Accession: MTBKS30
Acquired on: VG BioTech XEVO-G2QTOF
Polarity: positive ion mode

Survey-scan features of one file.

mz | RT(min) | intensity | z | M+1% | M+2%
255.235 | 9.58 | 2.0e2 | - | - | -
94.044 | 9.58 | 1.9e2 | - | - | -
353.205 | 9.58 | 1.7e2 | - | - | -
102.034 | 9.58 | 1.6e2 | - | - | -
284.908 | 9.58 | 1.4e2 | - | - | -
114.017 | 9.58 | 1.2e2 | - | - | -
154.963 | 9.59 | 1.3e2 | - | - | -
186.983 | 9.59 | 3.7e2 | - | - | -
140.996 | 9.59 | 2.6e2 | - | - | -
158.961 | 9.59 | 2.3e2 | - | - | -
281.252 | 9.60 | 1.8e2 | - | - | -
160.099 | 9.60 | 1.2e2 | - | - | -
140.999 | 9.60 | 2.4e2 | - | - | -
297.242 | 9.60 | 1.6e2 | - | - | -
355.412 | 9.61 | 2.9e2 | - | - | -
311.263 | 9.61 | 1.3e2 | - | - | -
223.988 | 9.61 | 1.9e2 | - | - | -
142.122 | 9.62 | 3.8e2 | - | - | -
113.017 | 9.62 | 3.5e2 | - | - | -
279.232 | 9.62 | 2.3e2 | - | - | -
355.105 | 9.62 | 1.9e2 | - | - | -
106.087 | 9.62 | 1.5e2 | - | - | -
147.930 | 9.62 | 2.5e2 | - | - | -
190.960 | 9.62 | 1.4e2 | - | - | -
140.993 | 9.63 | 2.4e2 | - | - | -
449.111 | 9.63 | 1.6e2 | - | - | -
99.511 | 9.63 | 1.5e2 | - | - | -
188.955 | 9.64 | 1.6e2 | - | - | -
156.986 | 9.64 | 1.3e2 | - | - | -
279.239 | 9.64 | 1.8e2 | - | - | -
148.060 | 9.65 | 2.3e2 | - | - | -
94.046 | 9.65 | 1.8e2 | - | - | -
114.017 | 9.65 | 1.6e2 | - | - | -
255.232 | 9.66 | 2.8e2 | - | - | -
255.228 | 9.66 | 2.7e2 | - | - | -
160.097 | 9.66 | 1.9e2 | - | - | -
110.020 | 9.67 | 3.4e2 | - | - | -
141.980 | 9.67 | 1.7e2 | - | - | -
284.915 | 9.67 | 1.5e2 | - | - | -
130.053 | 9.67 | 1.6e2 | - | - | -
